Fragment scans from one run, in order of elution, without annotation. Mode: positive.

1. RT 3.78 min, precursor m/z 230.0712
HIGH at m/z 105.0349 149.0610 160.9926 179.0027 197.0137.
MID at m/z 77.0410 100.9921 106.0374 117.0022 145.0181 147.9856 161.9952 165.9958 215.0240.

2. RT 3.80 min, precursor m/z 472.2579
HIGH at m/z 472.2583.
MID at m/z 233.0791 261.1109 263.1257.
LOW at m/z 105.0349 133.0874 234.0842 262.1192 264.1313 265.1453 469.2484 469.2862 469.7499 470.2594.

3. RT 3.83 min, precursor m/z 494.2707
HIGH at m/z 494.2705.
LOW at m/z 89.0601 133.0877 144.0779 177.1109 233.0749 251.1643 277.0980 281.1743 301.1004 491.2612 491.7623 492.2670.

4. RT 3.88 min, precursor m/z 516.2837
HIGH at m/z 516.2832.
LOW at m/z 132.1017 133.0875 233.0821 284.1379 294.0455 305.1353 306.1441 328.1644 513.2748 513.7748.

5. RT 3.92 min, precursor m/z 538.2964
HIGH at m/z 538.2966.
LOW at m/z 133.0856 144.0760 161.0581 277.1089 333.0668 355.0427 425.1550 443.1601 461.1752 477.2513 535.2892 535.7899 536.2812.

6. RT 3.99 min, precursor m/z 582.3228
HIGH at m/z 582.3231.
LOW at m/z 89.0629 102.0750 124.0821 133.0880 155.0969 177.0464 177.1137 233.0762 277.1070 337.1041 579.3141 579.3541 579.8225.

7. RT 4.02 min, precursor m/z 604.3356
HIGH at m/z 604.3350.
LOW at m/z 89.0603 133.0860 177.1155 410.1320 601.3149 601.8244.

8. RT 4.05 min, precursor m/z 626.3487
HIGH at m/z 623.0325 624.0341 626.3480.
MID at m/z 541.0088.

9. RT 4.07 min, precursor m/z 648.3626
HIGH at m/z 648.3616.
LOW at m/z 89.0621 133.0862 144.0768 166.0917 177.1158 239.0903 337.1058 349.1670 365.1586 645.3546 645.8513.

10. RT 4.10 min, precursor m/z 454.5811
HIGH at m/z 177.1107 233.0759 240.1234 251.0883 435.2660.

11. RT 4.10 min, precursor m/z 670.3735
HIGH at m/z 670.3740.
LOW at m/z 133.0898 249.1466 622.0277 667.3458 667.8746.

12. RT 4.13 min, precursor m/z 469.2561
HIGH at m/z 467.2566 469.2533.
MID at m/z 144.0803 177.1125 207.1503 233.0722 245.1434 249.1479 261.1105 466.2829.

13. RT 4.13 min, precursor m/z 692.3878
HIGH at m/z 692.3888.
LOW at m/z 80.0560 89.0600 133.0911 602.0264 622.0325.

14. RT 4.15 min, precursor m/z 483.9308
HIGH at m/z 481.9260 483.9286.
MID at m/z 105.0372 161.0652 233.0740 265.0764 277.0970 464.2332 481.2766 482.2591.

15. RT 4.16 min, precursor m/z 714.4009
HIGH at m/z 714.3995.
MID at m/z 133.0880.
LOW at m/z 177.1139.

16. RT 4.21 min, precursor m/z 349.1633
HIGH at m/z 349.1636.
MID at m/z 261.1092 333.2046 347.1819.
LOW at m/z 262.1167.

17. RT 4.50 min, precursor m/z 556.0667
HIGH at m/z 261.1117.
MID at m/z 89.0610 102.0682 124.0841 133.0901 179.0029 262.1154 295.0857 313.0979 317.1794 319.1581 319.1872 323.0774 333.0630.

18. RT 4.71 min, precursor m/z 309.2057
HIGH at m/z 309.2055.
MID at m/z 93.0715 105.0350 107.0860 119.0884 149.0617 165.0945 179.0011 249.1486 291.2426 307.1856.

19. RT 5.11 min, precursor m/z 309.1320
HIGH at m/z 309.1320.
MID at m/z 84.9636 91.0548 183.0670 219.0906 237.1046.
LOW at m/z 111.0812 119.0820 145.1006 149.0988 159.1176 201.0798 235.2168.

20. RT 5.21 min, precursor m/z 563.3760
HIGH at m/z 563.3770.
LOW at m/z 163.0781 385.3101 447.2654 561.3388.

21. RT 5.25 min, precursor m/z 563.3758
HIGH at m/z 563.3750.
MID at m/z 561.3330.
LOW at m/z 166.1009 337.1021 421.2626 445.2550 447.2729 505.3125 547.3341.

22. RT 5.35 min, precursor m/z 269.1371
HIGH at m/z 269.1353.
MID at m/z 93.0723 110.9763 113.0283 126.9716 128.9897 131.0410 144.9809 172.9752 183.0333 201.0438 210.0640 219.0580 237.0659.

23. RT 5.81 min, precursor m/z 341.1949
HIGH at m/z 341.1952.
MID at m/z 105.0354 163.0770 211.0182 269.1399 285.1322.
LOW at m/z 107.0843.

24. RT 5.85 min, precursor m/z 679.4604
HIGH at m/z 679.4597.
LOW at m/z 133.1059 254.9235 311.1289 337.1046 363.1202 365.1357 365.1941 381.1372 425.0638 595.2560 677.3922 677.4401 677.8881.

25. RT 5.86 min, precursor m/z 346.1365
HIGH at m/z 136.9227 154.9332.
MID at m/z 138.9200 172.9436 190.9562 305.1056 341.1308.
LOW at m/z 156.9224 323.1239.

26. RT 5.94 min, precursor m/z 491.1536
HIGH at m/z 105.0350 149.0609 334.0966 475.1068.
MID at m/z 150.0643 160.9922 179.0031 197.0134 249.0444 267.0551 335.0994 371.0811 389.0923 476.1100.

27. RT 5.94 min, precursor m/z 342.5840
HIGH at m/z 105.0349 149.0608.
MID at m/z 77.0409 106.0384 150.0635 182.9738 194.9755 204.9706 212.9854 220.9889 239.0002 265.0156 283.0273.
LOW at m/z 177.0001.

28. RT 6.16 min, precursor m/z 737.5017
HIGH at m/z 737.5013.
LOW at m/z 337.1035 338.1071 694.1532 734.3239 734.4737 735.3107 735.4425 735.4945.

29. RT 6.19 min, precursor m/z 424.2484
HIGH at m/z 265.2538.
MID at m/z 93.0698 213.0430 249.0645 253.1407 266.2602 282.2803 357.1548.

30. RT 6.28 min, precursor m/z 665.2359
HIGH at m/z 337.1057 351.1223 663.4301.
MID at m/z 338.1089 352.1238.
LOW at m/z 335.1268.

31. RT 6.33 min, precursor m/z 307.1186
HIGH at m/z 165.0916.
MID at m/z 92.0576 105.0345 135.0824 149.0611 163.0790 166.0924 192.9551 263.2006.

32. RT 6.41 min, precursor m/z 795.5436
HIGH at m/z 795.5434.
LOW at m/z 163.1495 711.8986 792.4680 792.9708 793.4676.

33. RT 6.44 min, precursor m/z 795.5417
HIGH at m/z 795.5435.
LOW at m/z 227.1265 265.1029 589.3128 711.9208 793.4510.

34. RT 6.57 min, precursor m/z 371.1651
HIGH at m/z 371.1647.
MID at m/z 247.9338 267.4795 280.4779 297.4940.

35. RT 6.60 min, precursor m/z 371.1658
HIGH at m/z 105.0351 136.9242 163.0777 371.1663.
MID at m/z 106.0378 130.9788 154.9347 172.9477 229.9984 253.0117.

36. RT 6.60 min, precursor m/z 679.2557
HIGH at m/z 337.1065 365.1379.
MID at m/z 163.0774 319.1972 337.2083 338.1102 339.1609 366.1419 676.4009.
LOW at m/z 367.1458 676.2944 676.9048.

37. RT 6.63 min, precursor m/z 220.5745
HIGH at m/z 105.0356 160.9936 179.0039.
MID at m/z 77.0405 95.0497 106.0371 150.9861 165.9957 180.0037 197.0144 215.0247.
LOW at m/z 147.9870 164.9953.

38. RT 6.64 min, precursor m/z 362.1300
HIGH at m/z 105.0355 160.9932 163.0776.
MID at m/z 106.0388 164.0805 179.0040 197.0145 215.0255 243.1011.

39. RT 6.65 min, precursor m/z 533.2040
HIGH at m/z 105.0356 163.0774 362.1301 381.1039 399.1149 503.1415 504.1434.
MID at m/z 149.0617 160.9935 164.0813 179.0038 197.0150 301.1118 521.1523.

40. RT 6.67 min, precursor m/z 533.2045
HIGH at m/z 105.0354 163.0777 301.1114 362.1298 381.1049 399.1154 503.1412 504.1453.
MID at m/z 149.0623 164.0804 179.0035 363.1332 400.1176 521.1521.

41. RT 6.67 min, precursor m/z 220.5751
HIGH at m/z 105.0359 160.9924 179.0029 197.0150.
MID at m/z 77.0408 106.0387 117.0023 132.9750 147.9848 215.0257.
LOW at m/z 163.0772 165.9992 191.0150 212.9880.

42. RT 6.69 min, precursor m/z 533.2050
HIGH at m/z 105.0358 163.0779 301.1120 362.1302 381.1047 399.1149 503.1416 504.1454.
MID at m/z 160.9933 164.0811 179.0043 319.0515 400.1183 521.1516.

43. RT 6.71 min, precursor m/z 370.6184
HIGH at m/z 105.0354 163.0782.
MID at m/z 106.0394 164.0811 185.0269.
LOW at m/z 235.0094.

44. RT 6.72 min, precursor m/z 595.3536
HIGH at m/z 595.3518.
MID at m/z 593.3458 593.6798.
LOW at m/z 89.0620 121.0677 133.0880 144.0790 177.1124 247.2099 287.1520 365.1389 407.2042 451.2362 495.2631.

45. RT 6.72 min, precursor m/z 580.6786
HIGH at m/z 580.6758.
MID at m/z 578.6705 579.0062.
LOW at m/z 89.0616 121.0675 133.0882 165.0933 177.1145 247.2111 407.2062 451.2319 495.2597 578.3658 578.8694.

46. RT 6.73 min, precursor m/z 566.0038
HIGH at m/z 566.0005.
MID at m/z 563.9941 564.3298.
LOW at m/z 89.0615 121.0664 133.0880 144.0782 177.1150 247.2090 271.1556 291.2353 407.2081 451.2350 495.2583.

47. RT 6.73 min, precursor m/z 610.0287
HIGH at m/z 610.0275.
MID at m/z 608.0217 608.3544.
LOW at m/z 121.0669 133.0878 144.0791 177.1160 233.0771 365.1416 566.0048 566.3354 566.6696 606.4337 607.4375.

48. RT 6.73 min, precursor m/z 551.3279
HIGH at m/z 551.3254.
MID at m/z 549.3198 549.6542.
LOW at m/z 89.0623 102.0698 121.0673 133.0887 165.0935 166.0927 177.1142 247.2087 407.2093 451.2329 495.2592.

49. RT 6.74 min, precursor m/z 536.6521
HIGH at m/z 536.6503.
MID at m/z 133.0892 534.3439 534.6451 534.9793.
LOW at m/z 89.0621 121.0673 144.0793 177.1143 271.1558 407.2080 451.2385 495.2585 534.8446.

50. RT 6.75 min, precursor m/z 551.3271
HIGH at m/z 551.3256.
MID at m/z 549.3213 549.6524.
LOW at m/z 89.0622 121.0675 124.0827 133.0885 177.1151 233.0741 271.1560 287.1493 451.2375 495.2594 507.2816.

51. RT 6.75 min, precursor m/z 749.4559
HIGH at m/z 749.4533.
LOW at m/z 89.0623 121.0678 124.0831 133.0884 165.0932 177.1146 247.2089 291.2349 746.4438 746.9485 747.4474.

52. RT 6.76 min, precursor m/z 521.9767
HIGH at m/z 521.9750.
MID at m/z 133.0881 519.9702 520.3046.
LOW at m/z 89.0621 121.0676 177.1145 233.0741 271.1529 277.1003 407.2021 451.2334 495.2628 519.3842.

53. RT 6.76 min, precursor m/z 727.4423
HIGH at m/z 727.4399.
LOW at m/z 89.0618 102.0693 121.0671 124.0829 133.0885 165.0935 177.1146 247.2089 291.2344 684.3851 724.4323 724.9316.

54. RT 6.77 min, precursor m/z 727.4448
HIGH at m/z 727.4429.
LOW at m/z 89.0625 121.0679 133.0887 177.1158 247.2103 291.2362 724.4339 724.9370.

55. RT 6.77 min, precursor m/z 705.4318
HIGH at m/z 705.4297.
LOW at m/z 89.0623 121.0679 133.0888 177.1150 247.2093 291.2365 365.1412 702.4211 702.9236 703.4236.

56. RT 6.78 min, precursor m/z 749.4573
HIGH at m/z 749.4560.
LOW at m/z 89.0628 121.0674 133.0883 165.0944 177.1163 247.2110 291.2355 683.4175 683.9172 705.4273 705.9276 746.4482 746.9551.

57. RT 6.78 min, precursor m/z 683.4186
HIGH at m/z 683.4164.
LOW at m/z 89.0624 121.0681 124.0838 133.0887 165.0936 177.1153 247.2101 291.2356 640.3623 680.4071 680.9087.

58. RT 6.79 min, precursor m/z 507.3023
HIGH at m/z 505.2972 507.3028.
MID at m/z 89.0616 121.0668 131.0523 133.0898 149.0620 341.1412.
LOW at m/z 105.0364 189.0471 207.0597 233.0746 277.1031 315.1286.

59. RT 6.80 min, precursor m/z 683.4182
HIGH at m/z 683.4174.
LOW at m/z 89.0624 133.0886 177.1163 247.2108 291.2373 680.4095 680.9103 681.4097.

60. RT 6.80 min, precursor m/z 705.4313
HIGH at m/z 705.4304.
LOW at m/z 89.0625 133.0887 177.1152 247.2105 291.2356 365.1417 366.1442 639.3923 661.4045 661.9071 702.4207 702.9242 703.4263.

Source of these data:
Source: Homo sapiens
MS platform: maXis
Clinical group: pregnant
Material: rectal swab
Method: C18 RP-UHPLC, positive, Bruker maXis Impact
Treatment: after probiotic supplement
Data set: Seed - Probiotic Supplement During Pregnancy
